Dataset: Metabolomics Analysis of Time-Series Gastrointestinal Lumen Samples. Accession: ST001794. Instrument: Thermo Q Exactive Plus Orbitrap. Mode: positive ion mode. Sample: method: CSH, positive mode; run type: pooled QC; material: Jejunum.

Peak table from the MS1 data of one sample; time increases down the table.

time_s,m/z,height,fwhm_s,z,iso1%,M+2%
486,814.5744,3.6e5,5,-,-,-
486,278.8945,1.7e5,11,-,-,-
486,140.0688,1.4e5,2,-,-,-
486,636.6317,2.6e5,5,-,-,-
486,934.2747,1.5e5,2,1,89,-
486,214.1502,6.5e5,3,1,14,-
487,906.2636,6.3e5,5,1,85,77
487,813.5716,6.1e5,5,-,-,-
487,243.9426,1.6e5,5,-,-,-
487,214.9579,1.5e5,4,-,-,-
487,214.1132,2.3e5,5,-,-,-
487,214.0641,1.6e5,6,-,-,-
488,933.2736,1.8e5,4,-,-,-
489,649.5194,1.7e5,5,1,67,-
490,878.7097,5.0e5,5,1,52,20
490,369.3528,1.7e5,5,-,-,-
490,198.1968,1.5e5,9,-,-,-
491,196.1822,1.8e5,4,-,-,-
491,856.7276,1.4e5,5,-,-,-
492,196.1623,1.7e5,29,-,-,-
492,213.2286,1.5e5,10,-,-,-
493,304.2625,1.6e5,8,-,-,-
494,577.4983,1.5e5,2,-,-,-
494,399.3962,1.4e5,2,-,-,-
495,366.3748,1.4e5,3,-,-,-
496,670.6371,1.4e5,5,-,-,-
496,663.5357,6.5e5,5,1,45,19
496,214.0361,5.2e5,5,-,-,-
496,607.5686,2.7e5,4,1,49,-
497,642.6068,4.2e5,5,1,42,-
497,1037.8414,2.2e5,5,1,98,-
498,214.0305,6.1e5,3,-,-,-
498,214.0680,2.7e5,8,-,-,-
498,214.1164,1.9e5,8,-,-,-
498,210.0592,1.6e5,4,-,-,-
498,158.0353,1.5e5,26,-,-,-
499,673.5770,9.6e5,5,1,43,-
499,668.6218,2.9e5,5,1,50,-
499,159.0273,1.5e5,37,-,-,-
500,131.1634,7.9e5,3,-,-,-
500,692.8372,2.0e5,4,-,-,-
500,279.2332,2.0e5,12,-,-,-
500,689.5513,2.2e5,4,1,42,-
500,196.1808,1.7e5,13,-,-,-
501,214.1433,1.9e5,3,-,-,-
503,214.1488,6.9e5,5,-,-,-
504,650.6474,3.8e5,5,-,-,-
504,469.3306,1.6e5,3,-,-,-
504,617.5500,1.4e5,3,-,-,-
504,672.6296,6.0e5,5,1,50,-
505,214.1062,5.7e5,37,-,-,-
505,651.6508,2.0e5,5,-,-,-
506,847.2969,1.9e5,4,1,75,50
506,196.1820,1.8e5,4,-,-,-
507,689.5720,2.4e5,5,1,44,-
507,846.2957,2.0e5,5,-,-,-
508,214.1451,5.5e5,5,-,-,-
508,684.6162,2.0e5,5,-,-,-
508,214.0307,6.3e5,4,1,15,-
508,744.8544,1.4e5,4,-,-,-
509,139.1235,8.1e5,42,-,-,-
509,837.6622,6.0e5,5,1,64,-
509,209.2021,1.7e5,2,-,-,-
509,214.1097,2.7e5,6,-,-,-
509,913.7512,1.9e5,3,-,-,-
509,284.9114,1.4e5,4,-,-,-
510,885.7189,1.7e5,6,1,70,-
510,214.1482,7.5e5,10,-,-,-
510,536.4400,3.0e5,6,-,-,-
510,220.0519,1.5e5,5,-,-,-
510,214.1166,1.4e5,7,-,-,-
511,214.0339,7.6e5,17,-,-,-
511,214.1514,4.0e5,7,-,-,-
511,214.1129,2.3e5,8,-,-,-
511,537.4436,1.8e5,5,-,-,-
511,385.3806,1.4e5,10,-,-,-
512,214.0365,4.2e5,4,-,-,-
512,198.1776,3.3e5,76,-,-,-
513,858.7220,1.6e5,5,-,-,-
513,859.7253,1.4e5,4,-,-,-
513,397.3808,1.8e5,16,-,-,-
513,304.2624,1.4e5,5,-,-,-
513,178.1346,1.4e5,2,-,-,-
513,214.0596,1.4e5,11,-,-,-
514,198.1813,3.2e5,2,-,-,-
515,436.3289,2.3e5,29,-,-,-
515,195.1866,1.4e5,7,-,-,-
515,164.1369,1.4e5,3,-,-,-
516,1007.2931,1.6e5,4,1,76,65
516,981.2849,3.8e5,4,1,88,59
516,980.2837,3.6e5,5,-,-,-
516,198.1815,3.2e5,2,-,-,-
517,214.1097,3.3e5,6,-,-,-
517,214.0678,2.5e5,7,-,-,-
518,214.0748,5.3e5,46,-,-,-
518,214.0642,1.6e5,2,-,-,-
518,398.8993,1.5e5,4,-,-,-
519,258.1508,2.5e5,119,-,-,-
519,214.1131,2.0e5,6,-,-,-
521,196.1810,1.6e5,10,-,-,-
521,214.1504,6.6e5,5,-,-,-
521,142.0043,3.6e5,6,-,-,-
521,436.3291,2.1e5,7,-,-,-
521,214.9578,1.8e5,7,-,-,-
521,213.2286,1.7e5,11,-,-,-
522,817.6145,6.9e5,5,1,68,17
522,469.3307,1.8e5,6,-,-,-
522,292.2271,1.4e5,3,-,-,-
522,214.1144,1.8e5,5,-,-,-
522,227.2073,1.4e5,6,-,-,-
522,214.1469,7.1e5,6,-,-,-
522,812.6586,4.0e5,5,1,52,-
522,840.6901,2.2e5,5,1,70,-
522,167.1550,1.8e5,27,-,-,-
524,214.0306,6.0e5,6,-,-,-
525,196.1599,1.7e5,28,-,-,-
525,214.0714,3.1e5,13,-,-,-
526,214.1512,4.7e5,5,-,-,-
526,447.9057,1.4e5,4,-,-,-
527,214.0680,2.4e5,6,-,-,-
528,196.1623,1.7e5,8,-,-,-
528,302.1417,1.4e5,9,-,-,-
528,142.0043,3.8e5,6,-,-,-
530,214.0644,2.1e5,4,-,-,-
530,398.8993,1.4e5,9,-,-,-
531,214.1131,2.1e5,9,-,-,-
531,291.2442,1.7e5,2,-,-,-
531,196.1666,4.7e5,6,-,-,-
531,436.3288,2.0e5,24,-,-,-
532,216.0815,1.6e5,9,-,-,-
532,422.3280,1.6e5,4,-,-,-
532,159.0272,1.5e5,11,-,-,-
532,675.5921,1.5e5,3,-,-,-
532,214.0308,6.6e5,2,-,-,-
533,789.5979,3.3e5,4,1,71,13
533,227.2074,1.5e5,2,-,-,-
533,178.1235,1.4e5,4,-,-,-
533,773.6235,4.0e5,5,1,54,-
534,196.1614,1.6e5,32,-,-,-
535,920.3147,1.4e5,4,-,-,-
536,701.6085,2.7e5,5,-,-,-
536,702.6111,2.2e5,4,-,-,-
536,304.2624,1.7e5,20,-,-,-
536,921.3156,1.4e5,2,-,-,-
536,139.1235,7.1e5,4,-,-,-
536,142.0044,4.1e5,12,-,-,-
537,214.9575,1.9e5,4,-,-,-
537,213.2287,1.8e5,4,-,-,-
538,214.1165,1.7e5,9,-,-,-
539,214.0676,2.5e5,6,-,-,-
539,534.8746,2.2e5,31,-,-,-
540,533.5290,3.1e5,5,-,-,-
540,213.2285,2.1e5,2,-,-,-
540,214.9576,1.9e5,3,-,-,-
543,214.1504,5.8e5,4,-,-,-
543,1054.3017,3.2e5,5,1,104,83
543,717.6031,2.1e5,5,1,52,-
543,138.1283,1.5e5,3,-,-,-
543,712.6474,1.6e5,4,-,-,-
544,214.0331,7.4e5,17,1,13,-
545,743.6187,4.5e5,5,1,48,40
545,738.6634,2.8e5,5,1,46,16
545,214.1016,1.1e6,11,-,-,-
545,293.2488,4.1e5,6,1,21,-
546,196.1810,1.6e5,10,-,-,-
547,214.1468,7.4e5,11,-,-,-
547,214.0296,4.1e5,3,-,-,-
547,196.1599,1.5e5,12,-,-,-
548,214.0639,2.3e5,6,-,-,-
548,350.2555,2.0e5,21,-,-,-
551,214.1130,2.0e5,7,-,-,-
551,213.2284,1.7e5,17,-,-,-
551,626.3510,1.4e5,4,-,-,-
552,214.1020,1.1e6,13,-,-,-
552,214.9579,1.9e5,8,-,-,-
553,284.9114,1.6e5,4,-,-,-
554,214.0359,5.3e5,3,-,-,-
554,198.1967,1.4e5,7,-,-,-
555,214.1465,7.1e5,11,-,-,-
555,139.1235,8.3e5,24,-,-,-
556,321.2609,1.4e5,6,-,-,-
556,214.0748,6.3e5,45,-,-,-
556,214.0661,2.2e5,4,-,-,-
557,213.2322,1.4e5,3,-,-,-
558,142.0044,3.6e5,13,-,-,-
558,378.2995,1.5e5,14,-,-,-
562,196.1621,1.4e5,5,-,-,-
562,803.5471,7.5e5,71,-,-,-
562,302.1417,1.6e5,5,-,-,-
562,702.8662,1.4e5,6,-,-,-
563,334.2367,2.1e5,15,-,-,-
563,294.2441,1.8e5,6,-,-,-
563,422.3282,1.5e5,3,-,-,-
563,198.1968,1.5e5,10,-,-,-
564,131.1634,8.7e5,3,-,-,-
565,237.0767,1.8e5,5,-,-,-
565,214.1130,1.7e5,4,-,-,-
565,214.0637,1.6e5,4,-,-,-
565,139.1235,8.1e5,3,-,-,-
565,198.1776,2.7e5,3,-,-,-
565,1130.3203,2.1e5,5,-,-,-
566,214.0309,6.0e5,4,-,-,-
566,252.0468,2.6e5,74,-,-,-
566,214.1096,3.3e5,46,-,-,-
566,214.0680,2.5e5,16,-,-,-
566,291.2443,1.6e5,10,-,-,-
566,214.1162,1.5e5,9,-,-,-
567,1128.3207,2.9e5,4,1,86,-
567,1131.3190,1.5e5,4,1,65,-
568,214.1496,7.3e5,4,-,-,-
568,297.2631,1.9e5,21,-,-,-
569,768.6599,2.4e5,6,-,-,-
569,236.1687,1.6e5,5,-,-,-
569,216.0815,1.6e5,3,-,-,-
569,787.5826,9.5e5,5,1,55,19
569,786.8433,1.4e5,5,-,-,-
570,214.1464,7.1e5,3,-,-,-
570,214.0370,3.6e5,2,-,-,-
570,350.2557,1.4e5,13,-,-,-
571,214.0310,6.5e5,3,-,-,-
571,196.1810,1.5e5,15,-,-,-
572,196.1666,4.8e5,3,-,-,-
572,142.0044,4.5e5,14,-,-,-
572,908.7534,7.2e5,4,1,53,22
572,950.8004,3.7e5,4,1,52,-
572,863.6951,2.9e5,4,1,50,-
572,901.6508,2.8e5,3,1,67,-
572,964.8145,2.0e5,5,1,54,-
572,907.7321,1.7e5,2,-,-,-
573,139.1235,7.8e5,11,-,-,-
573,214.1500,5.7e5,4,-,-,-
573,135.1021,4.6e5,165,-,-,-
574,214.0343,7.9e5,4,-,-,-
574,214.0613,1.6e5,4,-,-,-
574,794.6603,1.6e5,3,-,-,-
575,799.7591,7.1e5,5,1,44,15
575,792.6562,6.5e5,5,1,55,-
575,841.8055,4.0e5,5,1,57,11
575,855.8214,3.0e5,5,1,66,-
575,775.6756,2.0e5,4,-,-,-
575,1166.9594,1.6e5,5,1,84,-
576,490.8715,1.5e5,3,-,-,-
577,180.1602,1.4e5,5,-,-,-
577,196.1598,1.7e5,18,-,-,-
578,198.1776,3.1e5,4,-,-,-
578,761.6456,2.4e5,4,1,47,-
579,214.1018,9.6e5,9,-,-,-
579,214.9573,1.9e5,4,-,-,-
579,469.3307,1.5e5,2,-,-,-
579,198.1968,1.4e5,11,-,-,-
580,214.0357,6.2e5,5,-,-,-
580,214.1130,2.2e5,10,-,-,-
580,352.2472,1.6e5,4,-,-,-
580,214.0640,1.6e5,3,-,-,-
580,214.1062,6.0e5,78,-,-,-
580,284.9113,1.4e5,5,-,-,-
581,139.1235,7.7e5,11,-,-,-
581,422.8837,2.1e5,12,-,-,-
581,196.1828,1.4e5,4,-,-,-
581,399.3962,1.4e5,7,-,-,-
582,214.0714,2.8e5,17,-,-,-
583,158.9647,4.4e5,179,-,-,-
583,198.1814,3.3e5,4,-,-,-
583,214.1509,5.8e5,7,1,17,-
584,823.6816,1.8e5,4,1,56,-
584,198.1967,1.4e5,7,-,-,-
584,213.2289,2.4e5,4,-,-,-
585,195.1865,2.0e5,7,-,-,-
586,745.6495,1.6e5,5,1,62,-
586,159.0272,1.6e5,37,-,-,-
586,214.0706,2.5e5,3,-,-,-
586,196.1598,1.6e5,16,-,-,-
587,1203.3399,1.7e5,4,-,-,-
588,1204.3386,2.0e5,4,1,63,46
588,1202.3403,1.6e5,4,-,-,-
589,214.1129,1.9e5,6,-,-,-
589,214.1448,5.2e5,11,-,-,-
589,198.1814,3.3e5,4,-,-,-
589,743.6343,1.7e5,4,-,-,-
590,198.1776,3.4e5,21,-,-,-
590,239.2256,2.9e5,149,-,-,-
590,187.0583,2.5e5,230,-,-,-
590,140.0688,1.4e5,2,-,-,-
591,320.2574,6.5e5,204,-,-,-
591,804.5503,3.7e5,28,-,-,-
591,173.0792,2.5e5,135,-,-,-
591,693.5617,1.8e5,2,-,-,-
591,626.3510,1.6e5,9,-,-,-
592,214.0310,6.5e5,5,-,-,-
592,213.2286,1.9e5,4,-,-,-
593,139.1235,8.1e5,20,-,-,-
593,131.1633,9.9e5,5,-,-,-
594,214.1477,7.9e5,22,-,-,-
595,901.7298,4.9e5,5,1,53,32
595,896.7735,1.9e5,5,-,-,-
595,304.2623,1.8e5,25,-,-,-
595,897.7774,1.8e5,4,-,-,-
595,917.7027,1.5e5,4,-,-,-
595,918.7065,1.4e5,3,-,-,-
595,676.8669,2.6e5,82,-,-,-
595,378.2994,1.5e5,10,-,-,-
595,214.0335,7.5e5,7,-,-,-
596,198.1966,1.6e5,2,-,-,-
596,217.1056,3.1e5,103,-,-,-
596,490.8714,1.5e5,11,-,-,-
598,227.2073,1.4e5,8,-,-,-
598,350.2554,1.6e5,8,-,-,-
599,214.1129,1.6e5,6,-,-,-
600,131.1634,9.5e5,2,-,-,-
600,142.9968,3.3e5,122,-,-,-
601,142.0044,4.7e5,38,-,-,-
602,719.5764,4.0e5,5,1,51,-
602,200.1928,2.1e5,21,-,-,-
602,196.1809,2.0e5,24,-,-,-
602,735.5506,1.8e5,5,1,62,-
602,198.1967,1.6e5,12,-,-,-
602,321.2607,1.5e5,10,-,-,-
602,158.0353,1.5e5,39,-,-,-
603,214.1446,4.8e5,2,-,-,-
603,714.6248,1.5e5,7,1,33,-
604,214.0714,3.8e5,18,-,-,-
604,214.0373,3.4e5,4,-,-,-
604,687.6075,2.0e5,6,-,-,-
605,198.1786,1.7e5,2,-,-,-
605,196.1599,1.5e5,4,-,-,-
605,799.6813,2.0e5,5,-,-,-
605,773.6653,1.4e5,3,-,-,-
605,159.0271,1.4e5,8,-,-,-
606,713.6230,2.3e5,9,-,-,-
606,236.1686,1.5e5,9,-,-,-
607,825.6980,4.5e5,5,1,53,12
607,227.2073,1.5e5,4,-,-,-
607,820.7422,2.3e5,4,1,60,-
607,1277.3564,1.5e5,2,-,-,-
608,669.5614,3.9e5,5,1,61,-
608,1278.3569,1.9e5,4,1,58,-
608,685.5345,1.8e5,4,1,32,-
608,381.2996,1.4e5,2,-,-,-
609,478.8453,1.6e5,9,-,-,-
610,851.7142,5.4e5,5,1,54,19
610,846.7582,2.4e5,5,1,64,-
610,214.1165,1.7e5,6,-,-,-
611,198.1813,3.1e5,4,-,-,-
611,385.3805,1.8e5,21,-,-,-
611,214.0312,6.7e5,4,-,-,-
612,214.0747,5.4e5,20,-,-,-
612,159.0272,1.5e5,10,-,-,-
613,878.7328,5.3e5,7,1,33,-
613,893.7032,2.8e5,5,1,64,-
613,874.7823,1.7e5,6,-,-,-
614,534.4538,1.4e5,6,-,-,-
614,873.7774,2.7e5,9,-,-,-
614,281.2682,1.7e5,12,-,-,-
615,877.7295,8.3e5,8,-,-,-
615,214.1502,6.8e5,2,-,-,-
615,872.7744,5.2e5,8,-,-,-
615,921.7232,1.7e5,6,1,36,-
616,919.7193,6.2e5,6,-,-,-
616,422.3281,1.5e5,10,-,-,-
616,786.8433,1.4e5,6,-,-,-
617,695.5766,5.8e5,5,-,-,-
617,926.8219,5.0e5,6,1,62,-
617,968.8682,3.3e5,5,1,70,-
617,920.7231,3.9e5,6,-,-,-
617,982.8837,3.0e5,5,1,65,-
618,711.5503,2.3e5,5,1,64,-
618,696.5801,3.1e5,5,-,-,-
619,744.8542,1.8e5,16,-,-,-
619,214.1507,6.5e5,6,-,-,-
619,213.2285,1.9e5,7,-,-,-
620,530.8627,2.6e5,141,-,-,-
620,214.0343,7.7e5,26,-,-,-
621,139.1235,7.8e5,19,-,-,-
621,626.3507,1.5e5,4,-,-,-
622,216.9235,7.7e5,279,-,-,-
622,318.2418,4.9e5,166,-,-,-
622,336.2521,4.0e5,123,-,-,-
622,602.8626,1.8e5,4,-,-,-
622,378.2994,1.4e5,8,-,-,-
623,214.0310,6.0e5,3,-,-,-
623,469.3306,1.4e5,10,-,-,-
624,284.9114,1.7e5,7,-,-,-
624,196.1599,1.6e5,23,-,-,-
624,142.0043,4.0e5,21,-,-,-
624,214.0636,1.8e5,4,-,-,-
625,187.0624,3.9e5,234,-,-,-
625,666.8382,1.4e5,12,-,-,-
625,214.1130,2.5e5,10,-,-,-
626,214.0714,3.3e5,17,-,-,-
627,801.6976,2.1e5,4,-,-,-
627,237.0767,1.8e5,12,-,-,-
628,366.3745,1.5e5,5,-,-,-
628,214.0328,7.6e5,11,-,-,-
628,410.8578,2.1e5,3,-,-,-
628,302.1418,1.5e5,3,-,-,-
628,727.5814,1.5e5,6,1,71,-
629,139.1235,7.7e5,2,1,7,-
630,186.2225,1.9e5,11,-,-,-
630,354.8960,1.6e5,13,-,-,-
630,712.6111,3.0e5,8,1,19,-
